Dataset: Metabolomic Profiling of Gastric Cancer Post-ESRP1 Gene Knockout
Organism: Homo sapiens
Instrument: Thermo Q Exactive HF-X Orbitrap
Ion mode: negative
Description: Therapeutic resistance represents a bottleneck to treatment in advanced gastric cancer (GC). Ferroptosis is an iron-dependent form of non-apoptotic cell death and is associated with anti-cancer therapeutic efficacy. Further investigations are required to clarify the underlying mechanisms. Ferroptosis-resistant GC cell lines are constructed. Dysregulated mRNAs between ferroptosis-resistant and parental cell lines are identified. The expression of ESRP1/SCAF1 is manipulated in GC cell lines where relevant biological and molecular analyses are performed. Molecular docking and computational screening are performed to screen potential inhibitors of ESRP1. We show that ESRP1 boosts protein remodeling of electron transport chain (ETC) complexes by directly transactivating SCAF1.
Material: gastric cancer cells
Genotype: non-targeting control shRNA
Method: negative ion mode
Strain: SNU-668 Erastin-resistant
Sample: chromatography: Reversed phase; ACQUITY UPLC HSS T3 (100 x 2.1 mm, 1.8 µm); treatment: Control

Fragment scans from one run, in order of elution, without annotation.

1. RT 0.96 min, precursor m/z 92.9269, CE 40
strong (>30%): 92.9269

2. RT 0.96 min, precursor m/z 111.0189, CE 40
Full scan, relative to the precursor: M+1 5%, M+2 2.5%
strong (>30%): 111.0189
medium (5-30%): 63.8853 78.9577

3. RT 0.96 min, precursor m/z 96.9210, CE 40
strong (>30%): 78.9580

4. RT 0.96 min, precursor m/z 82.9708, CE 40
strong (>30%): 51.4225 66.4102 71.7108 71.7200

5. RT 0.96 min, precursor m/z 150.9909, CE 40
strong (>30%): 108.0193
weak (<5%): 109.0230

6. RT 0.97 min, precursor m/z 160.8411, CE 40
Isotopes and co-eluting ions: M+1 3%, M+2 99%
strong (>30%): 160.8414
medium (5-30%): 89.0229 104.0342
weak (<5%): 74.0236 85.0298 92.9269 116.0733

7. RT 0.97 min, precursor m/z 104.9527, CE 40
strong (>30%): 57.8134

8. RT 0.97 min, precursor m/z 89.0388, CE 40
strong (>30%): 71.0127 87.0075

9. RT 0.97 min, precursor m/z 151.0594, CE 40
strong (>30%): 108.0193
weak (<5%): 109.0228

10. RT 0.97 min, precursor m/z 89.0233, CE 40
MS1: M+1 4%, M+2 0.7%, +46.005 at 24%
strong (>30%): 89.0233
weak (<5%): 71.0128 87.0072

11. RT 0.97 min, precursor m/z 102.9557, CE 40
strong (>30%): 72.0080 74.0235
medium (5-30%): 52.7386 80.1569

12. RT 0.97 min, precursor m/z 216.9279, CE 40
strong (>30%): 78.9580 96.9693
medium (5-30%): 151.0255 168.0422 198.9169
weak (<5%): 89.0226 96.9205 127.8693

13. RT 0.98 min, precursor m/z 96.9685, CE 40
strong (>30%): 78.9579
medium (5-30%): 96.9691

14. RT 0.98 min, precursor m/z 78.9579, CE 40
strong (>30%): 78.9580
weak (<5%): 78.9368 78.9799

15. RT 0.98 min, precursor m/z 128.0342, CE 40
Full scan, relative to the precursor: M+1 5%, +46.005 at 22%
strong (>30%): 88.0393 128.0342

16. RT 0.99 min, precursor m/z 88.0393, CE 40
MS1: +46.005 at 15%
strong (>30%): 71.0126 88.0391
medium (5-30%): 74.8774

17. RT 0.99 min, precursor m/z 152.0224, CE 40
strong (>30%): 108.0190 109.0230
medium (5-30%): 78.9578 92.9268 94.9242 110.0231
weak (<5%): 93.0448 124.0389

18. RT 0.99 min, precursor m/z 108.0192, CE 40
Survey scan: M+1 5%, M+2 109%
strong (>30%): 82.0284 108.0194
medium (5-30%): 76.0392 81.0194 104.1239

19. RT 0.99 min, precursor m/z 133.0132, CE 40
strong (>30%): 92.0242
medium (5-30%): 96.9682 115.0019 133.0139
weak (<5%): 65.0132

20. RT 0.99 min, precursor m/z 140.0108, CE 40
strong (>30%): 78.9579 112.9220
medium (5-30%): 96.9267 122.0236

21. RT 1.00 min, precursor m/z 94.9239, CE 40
strong (>30%): 78.9579

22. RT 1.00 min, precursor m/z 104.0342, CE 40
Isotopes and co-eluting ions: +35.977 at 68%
strong (>30%): 72.0077 74.0237 104.0341
medium (5-30%): 57.5304 59.3458

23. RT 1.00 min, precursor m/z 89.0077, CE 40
strong (>30%): 71.0127 87.0081

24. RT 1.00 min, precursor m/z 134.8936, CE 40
strong (>30%): 92.0243 134.8936
medium (5-30%): 78.9577
weak (<5%): 65.0134 93.0275

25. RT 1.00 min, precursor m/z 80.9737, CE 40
strong (>30%): 57.5368 61.5774

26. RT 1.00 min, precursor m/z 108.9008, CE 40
strong (>30%): 66.0335 78.9581 82.0284 108.9006
medium (5-30%): 63.9029

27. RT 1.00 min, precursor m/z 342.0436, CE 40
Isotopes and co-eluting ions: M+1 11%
strong (>30%): 166.0479 168.0268 194.0424 211.8998 238.0330 303.0937 342.0443
medium (5-30%): 78.9582 96.9688 111.0076 138.0191 148.0368 166.0784 220.0274 251.0642 324.0339

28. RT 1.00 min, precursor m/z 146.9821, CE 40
strong (>30%): 89.0231
medium (5-30%): 104.9596 109.0881 120.9537

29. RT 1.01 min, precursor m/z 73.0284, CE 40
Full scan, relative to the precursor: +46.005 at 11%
strong (>30%): 73.0284
medium (5-30%): 56.1629
weak (<5%): 50.6823

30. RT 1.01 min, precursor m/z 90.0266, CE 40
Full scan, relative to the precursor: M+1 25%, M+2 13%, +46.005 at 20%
strong (>30%): 90.0267
medium (5-30%): 72.3136

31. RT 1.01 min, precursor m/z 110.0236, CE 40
strong (>30%): 82.0282 110.0235
medium (5-30%): 66.0337 78.9574 106.0676

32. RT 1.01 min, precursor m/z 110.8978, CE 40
strong (>30%): 78.9574 110.8976

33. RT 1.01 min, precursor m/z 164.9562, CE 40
strong (>30%): 78.9578 96.9688
medium (5-30%): 89.0229 120.9522 136.9320
weak (<5%): 121.0639 147.0442

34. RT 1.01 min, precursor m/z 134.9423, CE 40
strong (>30%): 92.0243
medium (5-30%): 78.9580
weak (<5%): 65.0134 93.0276

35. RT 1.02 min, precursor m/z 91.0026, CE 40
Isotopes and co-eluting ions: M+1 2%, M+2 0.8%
strong (>30%): 91.0269

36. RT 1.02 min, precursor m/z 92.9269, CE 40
strong (>30%): 92.9268
weak (<5%): 56.4802

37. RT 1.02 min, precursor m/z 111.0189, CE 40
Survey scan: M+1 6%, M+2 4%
strong (>30%): 111.0187
medium (5-30%): 78.9578
weak (<5%): 54.0891 64.6562 92.3138

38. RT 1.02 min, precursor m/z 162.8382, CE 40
strong (>30%): 162.8384
medium (5-30%): 78.9575 89.0231 96.9694
weak (<5%): 104.0343 119.0496 147.0446

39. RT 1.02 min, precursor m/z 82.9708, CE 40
strong (>30%): 80.0874

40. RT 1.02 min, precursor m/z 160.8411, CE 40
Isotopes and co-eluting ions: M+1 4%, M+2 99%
strong (>30%): 160.8412
weak (<5%): 69.9511 74.0234 89.0232 99.0438 104.0338 119.0481

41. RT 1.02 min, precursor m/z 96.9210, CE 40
strong (>30%): 78.9579

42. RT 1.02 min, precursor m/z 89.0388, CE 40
strong (>30%): 71.0125 87.0077

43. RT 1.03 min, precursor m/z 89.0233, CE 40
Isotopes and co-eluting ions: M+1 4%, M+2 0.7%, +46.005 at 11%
strong (>30%): 89.0233
weak (<5%): 71.0130 87.0073

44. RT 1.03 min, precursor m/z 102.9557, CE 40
strong (>30%): 72.0075 74.0237
medium (5-30%): 63.0245 77.0105

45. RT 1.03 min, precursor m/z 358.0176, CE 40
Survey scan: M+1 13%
strong (>30%): 111.0074 182.0213 210.0164 254.0071 358.0219
medium (5-30%): 78.9577 92.9262 97.9988 103.0354 126.0544 128.0312 166.7991 184.0004 303.1078

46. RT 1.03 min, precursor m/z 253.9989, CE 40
strong (>30%): 180.0660
medium (5-30%): 51.9072 78.9578 116.1292 119.0494 163.0396 181.0718 253.9997

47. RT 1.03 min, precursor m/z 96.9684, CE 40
strong (>30%): 78.9579
medium (5-30%): 96.9691

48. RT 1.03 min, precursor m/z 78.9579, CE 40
strong (>30%): 78.9580
weak (<5%): 78.9180 78.9801

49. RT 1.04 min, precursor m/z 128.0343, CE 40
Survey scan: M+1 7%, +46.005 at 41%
strong (>30%): 88.0393 128.0341
weak (<5%): 108.2393

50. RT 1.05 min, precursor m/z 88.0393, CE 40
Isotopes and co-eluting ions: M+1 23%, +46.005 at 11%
strong (>30%): 71.0127 88.0392
medium (5-30%): 73.9144

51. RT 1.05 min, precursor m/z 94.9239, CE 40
strong (>30%): 78.9580

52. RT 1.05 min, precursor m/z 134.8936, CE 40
strong (>30%): 92.0243 134.8936
medium (5-30%): 78.9576
weak (<5%): 65.0133 96.9681 99.9244

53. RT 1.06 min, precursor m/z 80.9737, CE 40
strong (>30%): 80.9157 80.9622

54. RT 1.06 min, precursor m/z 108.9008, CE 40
strong (>30%): 66.0341 78.9582 82.0289 108.9013

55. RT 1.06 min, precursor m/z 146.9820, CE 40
strong (>30%): 89.0234 120.9537
medium (5-30%): 103.0592 104.9597

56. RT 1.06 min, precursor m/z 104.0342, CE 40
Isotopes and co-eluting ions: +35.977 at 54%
strong (>30%): 72.0080 74.0237 104.0343

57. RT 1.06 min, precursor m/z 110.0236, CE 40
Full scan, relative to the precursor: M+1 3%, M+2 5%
strong (>30%): 110.0235
medium (5-30%): 66.0342 67.0173 78.9580 82.0281

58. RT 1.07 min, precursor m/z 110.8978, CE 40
strong (>30%): 78.9580 110.8980

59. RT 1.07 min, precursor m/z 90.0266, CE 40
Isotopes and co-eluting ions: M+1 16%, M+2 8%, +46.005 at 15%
strong (>30%): 90.0268

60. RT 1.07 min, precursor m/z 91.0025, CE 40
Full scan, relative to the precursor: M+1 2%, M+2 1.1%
strong (>30%): 64.9130

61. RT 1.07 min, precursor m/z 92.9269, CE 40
strong (>30%): 92.9268
weak (<5%): 61.0190

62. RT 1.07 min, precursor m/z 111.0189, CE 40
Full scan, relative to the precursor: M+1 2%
strong (>30%): 111.0185
medium (5-30%): 68.9665 78.9580

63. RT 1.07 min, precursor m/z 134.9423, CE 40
strong (>30%): 92.0242
medium (5-30%): 78.9576 96.9680 99.9245
weak (<5%): 93.0281
